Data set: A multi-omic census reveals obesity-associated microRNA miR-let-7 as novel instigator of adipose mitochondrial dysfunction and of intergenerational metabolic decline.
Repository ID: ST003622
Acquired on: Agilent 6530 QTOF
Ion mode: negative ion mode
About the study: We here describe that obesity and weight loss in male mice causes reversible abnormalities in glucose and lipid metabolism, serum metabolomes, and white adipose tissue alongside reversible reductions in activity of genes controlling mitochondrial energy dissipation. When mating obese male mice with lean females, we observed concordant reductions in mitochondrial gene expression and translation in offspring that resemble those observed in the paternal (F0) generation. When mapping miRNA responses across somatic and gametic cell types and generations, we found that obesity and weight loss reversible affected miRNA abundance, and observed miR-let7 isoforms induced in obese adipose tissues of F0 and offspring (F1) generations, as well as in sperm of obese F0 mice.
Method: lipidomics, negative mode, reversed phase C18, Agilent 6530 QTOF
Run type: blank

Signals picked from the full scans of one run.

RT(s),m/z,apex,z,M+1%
568,225.022,1.6e3,-,-
568,1037.009,1.2e3,-,-
568,297.247,1.1e3,-,-
568,216.940,9.2e2,-,-
569,752.715,1.6e3,-,-
569,155.032,1.3e3,-,-
569,955.015,1.1e3,-,-
569,212.102,1.0e3,-,-
569,325.187,1.2e3,-,-
569,182.994,1.2e3,-,-
569,157.087,9.5e2,-,-
570,511.355,1.2e3,-,-
570,421.164,1.2e3,-,-
570,226.983,1.1e3,-,-
570,308.002,9.5e2,-,-
570,529.024,1.1e3,-,-
570,340.130,1.0e3,-,-
570,499.031,9.7e2,-,-
571,850.715,9.7e2,-,-
571,269.245,9.9e2,-,-
572,736.715,1.3e3,-,-
572,203.104,1.1e3,-,-
572,772.996,9.3e2,-,-
572,472.008,1.1e3,-,-
572,958.970,9.5e2,-,-
573,159.113,1.3e3,-,-
573,192.963,1.0e3,-,-
573,98.946,9.5e2,-,-
573,663.025,9.5e2,-,-
573,374.024,9.1e2,-,-
573,226.003,9.2e2,-,-
574,356.970,1.5e3,-,-
574,146.975,1.2e3,-,-
574,879.039,1.2e3,-,-
574,239.003,1.5e3,-,-
574,311.171,1.2e3,-,-
574,422.997,1.2e3,-,-
574,826.995,1.1e3,-,-
575,297.086,1.5e3,-,-
575,389.029,1.4e3,-,-
575,241.219,9.7e2,-,-
575,397.231,9.8e2,-,-
575,161.053,9.6e2,-,-
576,203.029,1.5e3,-,-
576,499.038,1.4e3,-,-
576,401.138,1.4e3,-,-
576,134.050,1.2e3,-,-
576,764.713,9.8e2,-,-
576,367.004,1.5e3,-,-
576,423.129,1.3e3,-,-
577,288.016,1.6e3,-,-
577,98.944,1.5e3,-,-
577,198.979,1.3e3,-,-
577,383.178,1.2e3,-,-
577,390.011,1.1e3,-,-
577,471.032,1.0e3,-,-
577,352.215,1.1e3,-,-
577,656.889,9.5e2,-,-
578,307.032,1.6e3,-,-
578,171.139,9.8e2,-,-
578,827.004,9.5e2,-,-
578,238.999,1.4e3,-,-
578,483.140,1.1e3,-,-
578,319.234,1.0e3,-,-
578,859.015,9.1e2,-,-
579,226.984,1.1e3,-,-
579,160.062,1.1e3,-,-
579,241.221,9.9e2,-,-
579,285.029,9.7e2,-,-
579,139.011,9.3e2,-,-
579,277.187,1.7e3,-,-
579,219.010,1.6e3,-,-
579,777.009,1.4e3,-,-
580,859.006,9.1e2,-,-
580,489.288,1.4e3,-,-
580,403.124,1.3e3,-,-
580,182.997,9.7e2,-,-
580,643.222,9.7e2,-,-
580,467.305,9.5e2,-,-
580,469.200,9.2e2,-,-
581,423.139,1.3e3,-,-
581,284.271,1.0e3,-,-
581,397.232,1.0e3,-,-
581,382.133,9.8e2,-,-
581,182.992,1.4e3,-,-
581,96.971,1.2e3,-,-
582,553.026,9.8e2,-,-
583,282.979,1.3e3,-,-
583,663.014,9.8e2,-,-
583,766.983,1.1e3,-,-
584,367.005,1.5e3,-,-
584,520.972,1.3e3,-,-
584,337.235,1.2e3,-,-
584,134.050,1.2e3,-,-
584,375.183,1.2e3,-,-
584,581.025,1.1e3,-,-
584,489.290,1.1e3,-,-
584,390.009,9.7e2,-,-
584,138.026,1.2e3,-,-
584,826.995,1.2e3,-,-
584,757.027,9.3e2,-,-
584,629.010,9.1e2,-,-
585,240.104,1.4e3,-,-
585,239.006,1.4e3,-,-
585,195.086,1.3e3,-,-
585,864.727,1.3e3,-,-
585,285.005,1.2e3,-,-
585,226.988,9.7e2,-,-
585,401.134,1.1e3,-,-
585,540.003,9.5e2,-,-
586,234.983,1.3e3,-,-
586,226.003,1.1e3,-,-
586,160.063,1.1e3,-,-
586,157.127,9.5e2,-,-
586,745.007,1.3e3,-,-
586,239.002,1.3e3,-,-
587,301.012,1.4e3,-,-
587,297.088,1.6e3,-,-
587,687.006,1.2e3,-,-
587,455.098,1.2e3,-,-
587,197.969,1.1e3,-,-
587,374.025,9.3e2,-,-
588,478.994,1.3e3,-,-
588,274.969,1.2e3,-,-
588,511.017,9.9e2,-,-
588,378.105,9.5e2,-,-
588,382.137,9.8e2,-,-
588,465.022,9.5e2,-,-
588,180.978,9.1e2,-,-
589,438.972,1.7e3,-,-
589,417.042,1.6e3,-,-
589,277.188,1.5e3,-,-
589,529.035,1.0e3,-,-
589,456.021,1.0e3,-,-
589,383.017,1.0e3,-,-
589,423.000,9.5e2,-,-
589,417.323,9.4e2,-,-
589,182.995,1.2e3,-,-
589,389.029,1.2e3,-,-
590,783.019,1.2e3,-,-
590,139.013,9.5e2,-,-
590,269.249,1.4e3,-,-
591,171.101,1.5e3,-,-
591,421.159,1.4e3,-,-
591,423.130,1.2e3,-,-
591,687.012,1.1e3,-,-
591,146.978,9.7e2,-,-
591,487.304,1.1e3,-,-
591,465.016,1.0e3,-,-
592,560.991,1.5e3,-,-
592,766.990,1.0e3,-,-
592,472.007,9.1e2,-,-
592,233.033,1.6e3,-,-
592,303.004,1.2e3,-,-
592,381.231,1.1e3,-,-
592,297.248,1.1e3,-,-
593,520.970,1.4e3,-,-
593,643.222,9.3e2,-,-
593,325.185,9.1e2,-,-
593,409.314,1.7e3,-,-
593,155.033,1.6e3,-,-
593,687.002,1.5e3,-,-
593,284.995,1.3e3,-,-
593,319.238,1.0e3,-,-
593,663.019,9.8e2,-,-
594,447.035,1.7e3,-,-
594,455.106,1.3e3,-,-
594,396.989,1.2e3,-,-
594,274.968,1.1e3,-,-
594,769.004,1.0e3,-,-
594,865.018,9.6e2,-,-
594,480.980,9.1e2,-,-
594,307.031,1.6e3,-,-
594,367.002,1.6e3,-,-
594,284.272,1.3e3,-,-
594,397.228,1.0e3,-,-
595,277.186,1.7e3,-,-
595,225.999,1.1e3,-,-
595,375.178,1.1e3,-,-
595,487.310,1.0e3,-,-
595,202.036,1.4e3,-,-
595,239.001,1.3e3,-,-
595,226.983,1.1e3,-,-
596,383.174,1.4e3,-,-
596,1037.004,1.2e3,-,-
596,311.174,1.1e3,-,-
596,827.002,1.0e3,-,-
596,253.039,1.7e3,-,-
596,155.028,1.6e3,-,-
597,649.014,1.7e3,-,-
597,319.234,1.4e3,-,-
597,303.003,1.3e3,-,-
597,529.025,1.1e3,-,-
597,471.036,1.1e3,-,-
597,948.995,9.5e2,-,-
597,1079.980,9.3e2,1,79
597,269.247,1.2e3,-,-
597,261.139,9.1e2,-,-
598,482.154,1.7e3,-,-
598,195.086,1.4e3,-,-
598,511.021,1.2e3,-,-
598,375.185,1.0e3,-,-
598,553.023,1.0e3,-,-
598,423.136,1.3e3,-,-
599,520.967,1.4e3,-,-
599,181.074,1.3e3,-,-
599,374.028,1.0e3,-,-
599,560.992,1.2e3,-,-
599,745.011,1.2e3,-,-
599,202.990,9.7e2,-,-
599,770.993,9.1e2,-,-
600,174.009,1.5e3,-,-
600,757.024,1.2e3,-,-
600,403.121,1.1e3,-,-
600,824.771,1.1e3,-,-
600,115.042,9.6e2,-,-
600,203.105,9.4e2,-,-
600,389.031,1.3e3,-,-
600,146.974,1.2e3,-,-
600,160.063,9.3e2,-,-
600,924.964,9.2e2,-,-
601,364.980,1.5e3,-,-
601,311.172,1.3e3,-,-
601,766.982,1.1e3,-,-
601,792.997,1.1e3,-,-
601,202.033,1.2e3,-,-
601,780.743,1.2e3,-,-
601,292.030,9.6e2,-,-
601,269.242,9.2e2,-,-
602,401.139,1.1e3,-,-
602,915.011,1.1e3,-,-
603,390.009,1.3e3,-,-
603,303.002,1.1e3,-,-
603,285.012,1.0e3,-,-
603,102.936,1.0e3,-,-
603,356.969,1.6e3,-,-
603,504.135,1.1e3,-,-
603,195.997,1.1e3,-,-
603,242.071,1.1e3,-,-
603,297.249,1.0e3,-,-
604,487.305,1.1e3,-,-
604,472.014,9.7e2,-,-
604,182.994,1.3e3,-,-
604,381.229,1.2e3,-,-
605,239.005,1.3e3,-,-
605,337.236,1.2e3,-,-
605,139.009,1.1e3,-,-
605,464.139,1.0e3,-,-
605,212.101,1.0e3,-,-
605,731.013,1.5e3,-,-
605,499.170,1.3e3,-,-
605,403.123,1.2e3,-,-
605,538.024,1.0e3,-,-
605,483.143,1.0e3,-,-
605,157.126,9.9e2,-,-
606,438.972,1.5e3,-,-
606,366.994,1.5e3,-,-
606,171.101,1.3e3,-,-
606,146.977,1.2e3,-,-
606,499.175,1.1e3,-,-
606,611.009,1.0e3,-,-
606,234.979,1.2e3,-,-
606,1036.996,1.1e3,-,-
606,181.076,1.1e3,-,-
607,240.103,1.3e3,-,-
607,813.017,1.0e3,-,-
607,284.994,9.6e2,-,-
607,469.209,1.3e3,-,-
607,325.185,1.0e3,-,-
608,389.030,1.6e3,-,-
608,859.009,1.2e3,-,-
608,493.024,9.4e2,-,-
608,364.978,1.6e3,-,-
608,390.003,1.3e3,-,-
609,297.087,1.6e3,-,-
609,303.006,1.1e3,-,-
609,446.981,1.4e3,-,-
609,961.029,1.1e3,-,-
609,169.064,1.1e3,-,-
609,547.014,1.0e3,-,-
610,367.007,1.6e3,-,-
610,520.911,1.1e3,-,-
610,848.985,1.0e3,-,-
610,379.096,9.6e2,-,-
610,499.040,1.5e3,-,-
610,242.066,9.7e2,-,-
611,202.033,1.5e3,-,-
611,157.126,9.5e2,-,-
611,373.206,9.2e2,-,-
611,271.094,9.2e2,-,-
611,888.992,9.1e2,-,-
612,364.981,1.5e3,-,-
612,159.112,1.1e3,-,-
612,340.129,1.4e3,-,-
612,387.242,1.4e3,-,-
613,381.168,1.2e3,-,-
613,239.001,1.5e3,-,-
613,139.009,1.2e3,-,-
613,472.008,1.1e3,-,-
613,226.986,1.0e3,-,-
613,778.766,9.2e2,-,-
614,423.133,1.3e3,-,-
614,483.144,1.2e3,-,-
614,915.008,1.1e3,-,-
614,663.021,9.4e2,-,-
614,297.246,9.3e2,-,-
614,724.998,1.3e3,-,-
614,182.992,1.3e3,-,-
614,353.211,1.2e3,-,-
614,838.785,1.1e3,1,64
614,285.016,1.1e3,-,-
614,202.991,1.1e3,-,-
614,138.026,1.0e3,-,-
615,146.972,1.4e3,-,-
615,308.004,1.4e3,-,-
615,151.001,1.3e3,-,-
615,159.117,1.2e3,-,-
615,553.029,1.1e3,-,-
615,171.138,1.1e3,-,-
615,396.987,1.1e3,-,-
615,379.091,1.1e3,-,-
615,827.012,1.1e3,-,-
615,852.986,9.7e2,-,-
615,643.223,9.2e2,-,-
616,195.089,1.4e3,-,-
616,663.008,1.3e3,-,-
616,769.002,1.1e3,-,-
616,657.022,9.7e2,-,-
616,307.029,1.6e3,-,-
616,198.979,1.6e3,-,-
616,171.104,1.2e3,-,-
616,455.101,1.1e3,-,-
616,383.015,1.0e3,-,-
617,225.020,1.6e3,-,-
617,892.829,1.6e3,1,77
617,171.099,1.1e3,-,-
617,732.996,1.0e3,-,-
617,865.014,1.0e3,-,-
617,161.048,1.0e3,-,-
617,241.222,9.1e2,-,-
617,181.074,1.1e3,-,-
618,499.037,1.7e3,-,-
618,529.022,1.3e3,-,-
618,725.004,1.2e3,-,-
618,374.030,1.2e3,-,-
618,381.172,1.1e3,-,-
618,157.124,1.1e3,-,-
618,982.999,1.6e3,-,-
618,308.000,9.6e2,-,-
618,554.014,9.4e2,-,-
619,367.005,1.6e3,-,-
619,401.138,1.1e3,-,-
619,918.851,1.0e3,-,-
619,101.047,1.0e3,-,-
619,842.975,9.4e2,-,-
619,274.970,9.3e2,-,-
619,128.037,1.2e3,-,-
619,299.196,9.2e2,-,-
620,174.006,1.7e3,-,-
620,297.089,1.2e3,-,-
620,769.007,1.1e3,-,-
620,301.012,1.4e3,-,-
620,352.215,1.1e3,-,-
620,865.024,1.1e3,-,-
621,353.208,1.4e3,-,-
621,226.003,1.2e3,-,-
621,529.012,1.1e3,-,-
621,381.231,9.8e2,-,-
622,383.174,1.5e3,-,-
622,179.061,1.4e3,-,-
622,269.247,1.1e3,-,-
622,629.014,1.0e3,-,-
622,908.998,1.0e3,-,-
622,463.187,9.6e2,-,-
622,581.034,1.5e3,-,-
622,379.098,9.9e2,-,-
622,813.012,9.5e2,-,-
622,347.149,9.2e2,-,-
623,456.028,1.2e3,-,-
623,441.256,1.1e3,-,-
623,622.006,1.0e3,-,-
623,635.023,9.9e2,-,-
623,378.100,9.7e2,-,-
623,181.072,9.2e2,-,-
624,203.030,1.7e3,-,-
624,311.170,1.5e3,-,-
624,221.001,1.2e3,-,-
624,949.004,1.0e3,-,-
624,373.207,9.2e2,-,-
624,1031.003,9.1e2,-,-
624,299.147,1.5e3,-,-
624,826.998,1.3e3,-,-
624,311.175,1.1e3,-,-
624,472.014,1.0e3,-,-
625,219.011,1.5e3,-,-
625,171.097,1.0e3,-,-
625,551.220,1.0e3,-,-
625,480.986,1.0e3,-,-
625,471.027,1.2e3,-,-
625,297.247,1.1e3,-,-
